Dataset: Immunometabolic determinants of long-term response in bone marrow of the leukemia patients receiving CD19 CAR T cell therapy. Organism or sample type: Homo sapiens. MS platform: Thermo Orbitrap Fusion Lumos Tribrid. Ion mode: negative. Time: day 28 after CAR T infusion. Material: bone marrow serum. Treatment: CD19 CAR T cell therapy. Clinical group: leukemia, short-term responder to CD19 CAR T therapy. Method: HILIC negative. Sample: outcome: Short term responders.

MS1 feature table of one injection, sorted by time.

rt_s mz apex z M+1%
284 87.0087 3.8e7 1 0
287 87.0087 3.1e7 - -
293 112.9856 1.1e7 - -
295 141.0169 1.8e6 - -
300 582.3780 1.7e6 - -
302 580.3619 1.8e6 - -
303 103.0400 6.7e6 - -
304 578.3470 5.2e6 1 30
304 504.3101 1.4e6 - -
307 103.0401 7.9e6 - -
307 73.0296 2.4e6 - -
308 73.0294 2.5e6 1 4
309 87.0089 1.6e6 - -
309 103.0403 7.1e6 - -
312 554.3464 8.5e6 1 28
315 311.1403 1.6e6 1 19
319 197.0680 7.2e6 1 8
322 476.2786 2.9e6 1 26
323 163.0612 4.2e6 1 6
324 223.0823 2.0e7 1 9
326 582.3778 1.1e7 1 31
326 602.3473 3.5e6 1 31
326 508.3409 3.1e6 1 26
326 267.1085 1.8e6 1 12
328 580.3616 1.1e7 1 29
328 506.3252 2.9e6 1 28
329 578.3467 3.4e7 1 32
329 504.3100 1.0e7 1 28
329 554.3465 5.8e7 1 30
329 480.3099 1.8e7 1 26
329 109.0407 1.7e6 1 7
331 478.2942 2.0e6 1 27
331 552.3315 1.5e6 1 29
332 151.0261 1.2e7 1 5
332 526.3155 2.2e6 1 28
332 452.2788 1.8e6 1 20
333 524.2786 4.8e6 1 29
333 500.2786 7.1e6 1 28
333 480.3096 3.1e6 1 25
335 478.2939 8.7e6 1 26
335 476.2785 2.4e7 1 25
336 452.2786 4.8e6 1 23
339 271.9994 1.8e6 1 12
339 104.0433 1.6e6 1 2
340 103.0400 3.4e7 1 0
342 254.6230 2.7e6 2 29
344 224.0789 4.0e6 1 8
344 116.9285 3.0e6 - -
344 178.0510 1.2e7 1 10
344 195.0523 6.7e6 1 7
345 448.3071 1.1e7 1 28
346 507.2237 1.1e7 1 28
348 222.1347 2.1e6 1 9
349 112.9856 6.0e6 - -
351 116.9285 3.4e6 - -
351 197.8080 2.3e6 1 2
351 124.9914 2.0e6 1 2
351 195.8110 1.8e6 - -
352 134.8947 1.9e7 1 0
352 181.0507 6.6e6 1 9
352 135.8947 2.1e6 1 8
352 92.9280 1.6e6 - -
352 507.2238 1.8e6 1 24
353 505.2084 1.6e6 1 29
354 112.9858 2.1e6 - -
365 89.0244 5.8e6 1 0
365 112.9856 6.8e6 - -
367 158.9391 1.6e6 1 2
367 103.0401 1.5e6 - -
367 263.1036 2.0e7 1 14
370 194.0459 2.0e6 1 9
370 92.9280 1.4e6 - -
372 263.1037 1.1e7 1 14
374 187.0379 1.4e6 1 6
374 92.9280 1.7e6 - -
376 134.8947 3.2e7 1 0
376 197.8080 4.1e6 1 2
376 135.8947 3.7e6 1 8
376 195.8110 3.4e6 - -
376 153.8686 1.7e6 - -
376 132.9003 1.7e6 - -
378 116.9285 5.0e6 1 0
378 92.9279 1.6e6 - -
380 89.0243 1.8e8 1 0
380 243.0622 9.4e6 1 9
380 243.9680 3.8e6 1 10
381 89.0242 2.8e8 1 0
381 187.0419 3.2e6 1 7
381 221.0122 1.4e6 1 4
381 90.0274 1.1e7 1 1
384 90.0275 6.5e6 - -
385 246.9918 1.6e6 1 8
386 255.8222 1.4e6 - -
388 218.1033 7.8e6 1 9
390 130.0510 1.9e6 1 5
390 158.9391 1.6e6 - -
391 165.0749 2.1e7 1 9
391 164.0717 1.8e7 - -
391 119.0349 3.0e6 1 7
391 203.0825 5.0e6 1 12
391 189.0405 4.8e6 1 7
391 130.0873 1.6e6 - -
392 119.0349 3.9e6 1 5
394 215.0327 1.1e7 1 7
394 73.0294 1.4e6 1 3
395 255.0874 1.5e7 1 14
395 211.0976 2.1e6 1 12
395 117.0193 1.5e6 1 4
395 130.0873 1.4e7 1 0
397 104.0099 1.5e6 1 3
398 89.0246 1.9e7 1 0
406 130.0873 1.2e7 1 0
406 287.9942 4.7e6 1 14
407 112.9858 5.5e6 1 3
413 156.9908 1.4e8 1 4
413 352.9450 1.5e7 1 9
413 450.9221 8.1e6 1 10
413 254.9679 6.3e6 1 6
413 548.8996 2.1e6 1 12
419 148.0438 2.4e6 - -
425 116.9285 1.5e6 - -
426 112.9856 6.9e6 - -
429 113.0243 1.7e6 - -
429 116.0353 1.5e6 1 5
431 101.0246 1.9e6 - -
431 89.0244 1.8e7 - -
431 242.0518 2.7e6 1 6
431 116.0716 1.9e6 - -
431 293.0491 1.3e6 1 7
432 215.0326 1.6e7 1 7
432 287.9942 3.6e6 1 14
433 124.1220 1.4e7 - -
433 146.0822 2.8e6 1 6
433 71.0138 2.7e6 - -
434 269.0877 2.3e6 1 11
435 179.0561 2.4e7 1 7
435 89.0244 2.2e7 1 0
435 116.0717 1.1e7 1 6
435 113.0244 8.7e6 1 5
435 101.0244 5.7e6 1 5
435 143.0348 5.3e6 1 6
435 119.0349 4.8e6 1 4
435 161.0455 4.8e6 1 7
435 239.0773 3.6e6 - -
435 71.0138 3.5e6 1 4
435 296.1351 2.2e6 1 11
435 131.0350 1.8e6 1 6
435 87.0087 1.5e6 1 4
435 85.0295 1.3e6 1 4
436 124.1218 4.6e7 1 5
436 304.1853 1.1e7 1 11
436 180.0666 1.4e6 - -
437 206.1249 1.3e7 1 8
437 370.1313 2.3e6 1 12
437 288.1281 2.1e6 1 10
437 198.0748 1.8e6 1 7
437 452.1347 1.8e6 1 16
437 127.0012 1.7e6 - -
438 171.0275 2.3e6 - -
439 101.0244 3.1e6 - -
439 141.0104 4.0e6 - -
440 305.0392 2.0e6 - -
440 291.0075 1.4e6 - -
441 141.0168 6.7e8 1 4
441 223.0200 1.0e8 1 7
441 182.0319 8.5e6 - -
441 127.0013 2.7e6 - -
441 305.0231 2.2e8 1 9
441 387.0261 1.8e8 1 11
441 469.0293 9.2e7 1 14
441 551.0325 4.5e7 1 15
441 633.0362 2.0e7 1 19
441 715.0393 1.0e7 1 20
441 113.0245 4.3e6 - -
441 797.0423 2.3e6 1 24
441 373.0106 1.4e6 - -
442 321.0803 1.8e6 - -
442 119.0350 3.3e6 - -
442 161.0456 3.3e6 - -
442 206.0104 1.6e6 - -
443 238.0932 1.6e6 1 8
447 210.0383 2.0e6 1 7
448 128.0353 4.4e6 1 5
448 124.1221 2.4e6 - -
449 121.0444 6.6e7 - -
449 77.0546 6.6e6 - -
449 225.0294 6.3e6 1 6
449 307.0324 2.9e6 1 10
449 121.0443 8.4e7 - -
449 265.0780 7.1e6 1 8
449 203.0475 3.2e6 1 6
449 309.0420 2.6e6 1 9
449 287.0600 1.9e6 1 9
449 120.0383 1.7e6 - -
449 102.0276 1.5e6 - -
449 117.0194 1.5e6 - -
451 89.0244 6.4e6 - -
452 387.0262 9.0e6 1 10
452 89.0246 6.3e6 - -
452 469.0294 4.1e6 1 12
452 551.0329 1.6e6 1 14
453 119.0170 1.5e6 1 4
453 221.0307 2.0e6 1 3
454 124.1220 1.8e6 - -
455 121.0444 2.1e7 1 5
455 112.9856 4.3e6 - -
455 225.0294 2.9e6 1 6
455 77.0546 2.1e6 - -
455 307.0325 1.6e6 1 12
456 117.0193 1.9e6 1 4
462 89.0246 5.4e6 - -
463 112.9858 4.7e6 - -
464 112.9856 4.8e6 - -
470 112.9857 5.8e6 - -
477 89.0244 6.9e6 - -
477 130.0509 3.4e6 1 5
477 220.1190 2.2e6 1 9
477 146.0822 1.7e6 1 6
477 119.0170 2.8e6 1 3
477 287.9942 2.5e6 1 13
477 170.0435 2.3e6 1 5
478 88.0404 2.4e7 1 4
479 172.9579 2.6e6 - -
479 112.9858 5.8e6 - -
480 212.0652 2.0e6 - -
480 283.1135 5.9e6 1 8
480 112.9855 5.7e6 - -
480 130.0621 2.0e6 1 5
489 118.0509 1.3e7 - -
490 118.0509 1.4e7 1 0
490 259.0911 5.9e6 1 9
490 200.0541 1.9e6 1 7
490 74.0247 1.7e6 1 2
490 292.0162 1.6e6 1 9
493 112.9858 6.0e6 - -
496 118.0509 2.5e6 - -
498 172.9579 3.1e6 - -
498 191.0561 2.9e6 1 7
498 74.0247 2.5e6 1 2
498 351.1111 1.8e6 2 35
499 89.0244 5.9e6 - -
502 112.9858 6.0e6 - -
502 232.9247 1.5e6 - -
504 89.0244 5.9e6 - -
507 227.0650 1.7e6 - -
507 89.0246 5.6e6 - -
508 242.0799 2.4e6 1 6
508 316.1167 1.8e6 1 10
508 145.0617 1.0e8 1 6
508 127.0513 7.3e6 1 5
508 402.1648 3.3e6 1 14
508 128.0353 2.8e6 1 6
508 191.0198 1.5e6 1 6
509 313.1130 1.2e7 1 11
510 481.1644 1.6e6 1 15
512 272.0864 3.1e6 1 8
513 104.0353 1.3e7 1 3
513 231.0598 2.5e6 1 5
513 278.0004 1.6e6 - -
513 74.0247 1.5e6 1 2
515 89.0244 6.0e6 - -
517 131.0462 1.6e7 1 0
517 179.0561 7.2e6 1 6
517 239.0772 5.4e6 1 9
517 285.0816 3.1e6 1 8
517 113.0356 2.4e6 1 5
517 215.0327 1.9e6 1 7
520 174.0884 1.2e7 1 6
520 131.0825 1.1e7 1 6
520 214.0486 4.7e6 1 6
520 349.1842 1.3e6 1 14
521 131.0463 3.1e6 - -
521 371.1661 2.5e6 1 12
521 256.0915 1.8e6 1 8
522 112.9856 6.8e6 - -
525 112.9856 6.9e6 1 2
525 172.9579 2.5e6 - -
525 232.9247 1.6e6 - -
526 254.9816 1.6e6 1 6
526 89.0244 5.9e6 - -
528 101.0244 1.7e6 - -
529 101.0244 5.1e6 1 5
530 89.0246 4.8e6 - -
534 168.0778 2.0e6 1 8
534 193.0354 1.5e6 - -
534 112.9856 6.9e6 - -
535 154.0622 3.9e6 1 7
536 102.0560 2.6e6 1 5
537 146.0458 3.4e7 1 6
537 315.0810 4.2e6 1 10
537 128.0353 3.1e6 1 5
537 102.0560 2.9e6 1 4
537 337.0630 2.6e6 1 11
537 359.0450 1.6e6 1 10
539 135.0299 6.2e6 1 5
539 112.9858 5.0e6 - -
540 89.0244 5.5e6 - -
540 96.9696 5.1e6 - -
540 78.9590 3.0e6 - -
542 195.0449 5.3e6 - -
542 132.0302 3.3e6 1 4
543 191.0198 7.4e6 1 7
543 352.9968 7.6e6 1 10
543 356.9926 2.6e6 1 11
543 96.9699 2.0e6 - -
544 112.9856 5.6e6 - -
544 133.0142 2.1e6 1 5
549 89.0244 6.7e6 - -
549 112.9858 3.8e6 - -
551 274.1045 3.4e6 1 11
555 343.9949 2.2e8 1 14
555 342.0003 1.4e7 1 11
555 173.1044 7.0e6 1 6
555 300.0051 4.3e6 1 10
555 112.9373 1.7e6 - -
556 96.9599 3.2e6 - -
557 145.0983 9.2e6 1 7
558 111.0088 1.7e6 1 14
558 174.9375 1.4e6 - -
559 96.9601 6.4e7 1 0
559 195.0448 3.2e7 1 7
559 191.0199 2.5e7 1 7
559 194.9276 2.2e7 - -
559 196.9232 2.0e6 - -
560 131.0826 4.0e6 1 5
560 291.0835 2.6e6 1 11
560 112.9856 6.0e6 - -
561 89.0244 5.8e6 - -
565 296.0381 1.2e7 1 8
565 112.9856 5.6e6 - -
566 239.0166 1.3e7 1 6
569 112.9856 5.1e6 - -
569 368.0592 3.0e6 1 11
571 425.0811 2.0e6 1 16
577 201.0255 8.1e6 - -
577 202.0269 2.1e6 1 9
580 112.9856 3.8e6 - -
581 89.0246 4.7e6 - -
583 112.9859 2.4e6 - -
591 112.9856 4.3e6 - -
609 112.9856 3.7e6 - -
612 217.0029 3.3e7 1 7
612 374.9923 4.8e6 1 11
612 232.9754 2.4e6 1 6
632 112.9855 5.3e6 - -
638 112.9856 5.5e6 - -
638 89.0245 5.1e6 - -
644 112.9856 5.4e6 - -
696 112.9856 6.7e6 - -
702 89.0246 5.0e6 - -
707 112.9856 7.2e6 - -
710 89.0246 5.0e6 - -
714 112.9855 7.2e6 - -
735 89.0244 4.6e6 - -
736 112.9856 7.6e6 - -
739 112.9856 6.6e6 - -
748 112.9856 7.2e6 - -
757 116.9285 1.7e6 - -
765 112.9856 6.7e6 - -
767 116.9285 2.1e6 - -
772 112.9856 7.2e6 - -
775 116.9285 2.0e6 - -
777 112.9856 6.7e6 - -
777 116.9287 1.7e6 - -
785 112.9856 7.1e6 - -
792 116.9287 2.1e6 - -
794 116.9285 2.4e6 - -
799 112.9856 7.2e6 - -
817 116.9287 1.9e6 - -
826 112.9856 7.2e6 - -
829 116.9287 1.8e6 - -
838 112.9856 7.5e6 - -
852 112.9858 7.2e6 - -
857 116.9287 1.8e6 - -
887 112.9859 8.2e6 - -
887 116.9287 2.0e6 - -
890 283.2642 3.9e6 - -
890 255.2329 3.1e6 - -
892 112.9857 8.7e6 - -
897 287.9942 6.0e6 - -
898 293.1759 2.4e6 - -
898 311.1687 2.3e6 - -
899 112.9857 9.3e6 - -
